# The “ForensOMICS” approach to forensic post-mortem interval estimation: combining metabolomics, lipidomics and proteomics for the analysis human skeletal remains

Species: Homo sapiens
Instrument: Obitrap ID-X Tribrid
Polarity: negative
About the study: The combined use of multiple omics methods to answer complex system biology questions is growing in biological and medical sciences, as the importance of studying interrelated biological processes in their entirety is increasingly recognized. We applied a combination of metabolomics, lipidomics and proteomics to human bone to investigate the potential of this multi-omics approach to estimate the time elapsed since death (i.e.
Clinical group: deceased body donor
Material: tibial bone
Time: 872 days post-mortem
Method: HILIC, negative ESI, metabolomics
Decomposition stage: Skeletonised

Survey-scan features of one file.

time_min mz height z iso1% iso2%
9.60 743.6137 1.8e5 1 32 -
9.60 808.6236 1.7e5 1 35 -
9.60 850.5967 1.6e5 1 42 21
9.60 844.5802 1.0e5 1 50 -
9.60 885.7013 1.0e5 1 62 -
9.60 772.5813 6.9e4 1 62 50
9.60 840.6008 6.3e4 1 48 -
9.60 780.6006 5.9e4 - - -
9.61 750.5843 6.1e4 1 44 -
9.62 672.5692 2.0e5 1 51 -
9.63 925.7712 1.1e5 1 51 -
9.63 557.4554 9.4e4 1 34 -
9.63 693.5378 9.0e4 - - -
9.63 720.5704 6.5e4 1 48 -
9.63 711.5909 5.8e4 - - -
9.64 793.6532 5.0e4 - - -
9.65 664.5864 2.2e5 1 51 -
9.65 730.5248 1.2e5 1 48 -
9.65 1063.6491 8.2e4 1 66 -
9.65 799.6634 7.8e4 - - -
9.65 1057.6323 7.0e4 1 81 -
9.65 654.5581 5.8e4 1 61 -
9.66 940.6671 2.8e5 1 55 16
9.66 862.6508 2.6e5 1 55 48
9.66 995.6618 2.0e5 1 66 -
9.66 849.6592 1.4e5 1 47 40
9.66 1008.6539 7.6e4 1 56 -
9.66 749.7003 6.6e4 1 37 -
9.66 917.6467 5.9e4 1 67 52
9.66 989.6450 1.3e5 1 58 19
9.66 1099.7756 9.6e4 1 89 -
9.66 1131.6363 5.1e4 1 59 -
9.66 662.9765 4.9e4 - - -
9.67 784.6645 2.0e5 1 61 18
9.67 630.5575 1.7e5 1 43 38
9.67 774.6358 1.2e5 - - -
9.67 657.5769 7.2e4 - - -
9.67 852.6569 5.4e4 1 56 -
9.67 985.6344 5.2e4 1 54 -
9.67 826.6750 5.0e4 1 75 -
9.67 974.6630 4.9e4 - - -
9.68 951.7863 7.1e4 1 55 -
9.69 729.5441 5.7e4 1 69 -
9.69 662.4749 5.5e4 - - -
9.69 501.4295 5.5e4 - - -
9.70 712.6430 2.4e5 1 49 -
9.70 775.6389 1.5e5 1 49 19
9.70 865.5863 8.7e4 - - -
9.70 838.7473 5.1e4 - - -
9.71 826.6355 1.9e5 1 54 18
9.71 787.6224 1.0e5 1 60 -
9.71 897.8098 7.9e4 1 65 -
9.72 451.4502 2.0e5 1 40 -
9.72 783.7240 7.9e4 1 58 -
9.72 497.4556 6.4e4 - - -
9.73 1075.7755 8.0e4 1 54 -
9.75 882.7006 1.8e5 1 71 -
9.75 681.5058 9.9e4 - - -
9.76 797.5910 1.7e5 - - -
9.77 670.5883 6.5e4 - - -
9.78 795.5922 2.9e5 - - -
9.78 680.6167 1.6e5 1 65 16
9.78 830.5358 5.7e4 - - -
9.78 682.5093 4.8e4 - - -
9.79 754.6539 1.3e5 1 74 -
9.79 822.6106 9.9e4 - - -
9.79 744.6259 8.9e4 - - -
9.79 671.5925 4.7e4 1 51 -
9.80 1020.7425 8.7e4 1 44 -
9.81 992.6573 6.5e4 1 69 -
9.82 846.6562 2.8e5 1 67 44
9.82 692.5377 2.5e5 - - -
9.82 924.6720 1.9e5 1 64 21
9.82 654.6020 1.7e5 1 48 17
9.82 724.6429 1.0e5 1 57 -
9.82 1076.8045 7.2e4 1 56 -
9.82 908.7332 5.9e4 1 74 -
9.82 644.5728 5.4e4 - - -
9.82 962.6309 4.7e4 - - -
9.83 658.6204 1.1e5 - - -
9.83 715.6188 9.8e4 1 48 -
9.83 723.6286 9.2e4 - - -
9.83 677.4797 9.0e4 2 73 -
9.83 712.6019 7.4e4 - - -
9.83 674.5823 6.2e4 - - -
9.83 700.5965 6.2e4 - - -
9.83 551.5390 6.1e4 - - -
9.83 825.5842 5.6e4 - - -
9.84 688.5992 2.0e5 1 52 65
9.84 731.6276 1.9e5 1 65 -
9.84 786.6267 1.1e5 1 58 -
9.84 766.6157 7.3e4 - - -
9.85 728.5386 9.3e4 - - -
9.85 726.5392 7.7e4 - - -
9.85 828.5902 7.0e4 1 66 -
9.85 750.5755 6.2e4 - - -
9.85 822.5741 5.4e4 - - -
9.86 861.7025 1.5e5 1 54 -
9.86 758.5948 1.4e5 - - -
9.86 705.5946 4.9e4 1 70 -
9.87 657.6167 2.0e5 - - -
9.87 646.6093 1.4e5 1 38 -
9.87 930.6127 6.2e4 - - -
9.87 1044.8232 5.0e4 1 61 -
9.88 708.6116 1.5e5 - - -
9.88 894.7042 1.1e5 1 81 -
9.88 855.6473 8.8e4 - - -
9.88 741.6149 7.1e4 1 62 -
9.88 813.6115 6.3e4 - - -
9.88 836.6610 6.2e4 - - -
9.88 875.7025 5.5e4 - - -
9.88 1000.5863 5.2e4 - - -
9.88 729.5418 4.7e4 - - -
9.89 822.6472 2.1e5 1 55 15
9.89 926.5824 1.6e5 1 53 -
9.89 854.5839 9.0e4 1 69 -
9.89 976.8148 7.1e4 1 80 -
9.89 713.6020 5.6e4 1 55 -
9.89 812.6014 5.4e4 - - -
9.90 740.6380 2.8e5 1 52 18
9.90 786.5968 2.7e5 1 63 40
9.90 794.6150 1.7e5 - - -
9.90 932.6007 1.5e5 1 49 -
9.90 734.2259 1.1e5 - - -
9.90 994.5694 1.0e5 1 50 -
9.90 723.1118 9.9e4 2 72 -
9.90 705.6128 7.8e4 1 70 -
9.90 725.6056 6.4e4 - - -
9.90 757.4608 6.1e4 1 43 -
9.90 931.6149 5.2e4 - - -
9.90 922.5720 4.8e4 - - -
9.91 780.5764 2.0e5 1 72 -
9.91 533.5031 1.0e5 1 46 -
9.91 1089.7601 8.2e4 1 81 -
9.91 620.5956 6.9e4 - - -
9.91 787.5540 6.5e4 1 61 -
9.91 840.6193 4.9e4 - - -
9.91 728.4066 4.7e4 3 130 -
9.91 732.5780 6.9e4 - - -
9.91 687.5883 6.4e4 - - -
9.91 700.5228 4.6e4 - - -
9.92 874.7002 1.1e5 - - -
9.92 762.5589 1.1e5 - - -
9.92 569.4344 1.0e5 1 53 -
9.93 886.6956 2.8e5 1 55 19
9.93 555.4397 1.6e5 1 41 -
9.93 873.7028 1.2e5 - - -
9.94 752.6745 6.5e4 1 40 -
9.94 593.5856 6.0e4 1 53 -
9.95 798.6799 2.6e5 1 64 14
9.95 788.6509 1.1e5 - - -
9.97 669.4819 5.4e4 2 101 -
9.97 985.7427 4.8e4 1 78 -
9.98 789.6544 1.7e5 1 56 27
9.98 654.6022 1.3e5 - - -
9.98 908.6385 6.8e4 1 39 -
9.99 726.6586 2.5e5 1 56 -
9.99 840.6512 2.4e5 1 51 13
9.99 567.5002 2.1e5 1 37 29
9.99 1090.8180 1.1e5 1 72 34
9.99 1089.7899 8.6e4 - - -
9.99 531.5234 8.2e4 1 42 -
9.99 817.6477 4.7e4 - - -
10.00 1011.7587 2.6e5 1 66 21
10.00 594.5191 1.0e5 1 37 -
10.00 858.6991 8.3e4 1 62 -
10.00 822.7523 6.0e4 1 69 -
10.00 645.5175 5.2e4 1 53 -
10.01 645.6170 1.1e5 - - -
10.02 683.5039 5.2e4 - - -
10.03 605.5601 1.2e5 1 36 -
10.03 619.6010 1.2e5 1 40 -
10.03 740.6181 7.9e4 - - -
10.04 722.6277 8.8e4 - - -
10.04 646.6191 5.9e4 - - -
10.04 768.6696 4.8e4 1 58 -
10.05 712.5984 5.1e4 - - -
10.06 686.6047 1.3e5 - - -
10.07 684.6035 2.8e5 - - -
10.07 713.6217 2.1e5 1 53 13
10.07 868.7400 1.8e5 1 52 -
10.07 878.5534 6.3e4 - - -
10.07 1182.8156 4.7e4 - - -
10.08 738.6590 3.0e5 1 50 16
10.08 870.7006 1.6e5 1 50 17
10.08 675.3887 5.3e4 1 44 -
10.08 860.6718 4.7e4 1 47 -
10.10 882.7268 5.7e4 1 62 -
10.10 465.4659 5.3e4 - - -
10.11 658.5888 3.1e5 1 48 36
10.11 885.7056 1.3e5 1 56 -
10.12 736.6432 2.1e5 1 53 -
10.12 726.6184 1.6e5 - - -
10.12 751.6544 1.5e5 1 54 -
10.12 774.6225 7.9e4 - - -
10.12 1181.8129 5.7e4 - - -
10.12 671.6307 5.5e4 1 49 -
10.12 736.6042 5.0e4 1 46 -
10.13 723.6238 1.5e5 1 35 32
10.13 842.6019 6.0e4 1 41 -
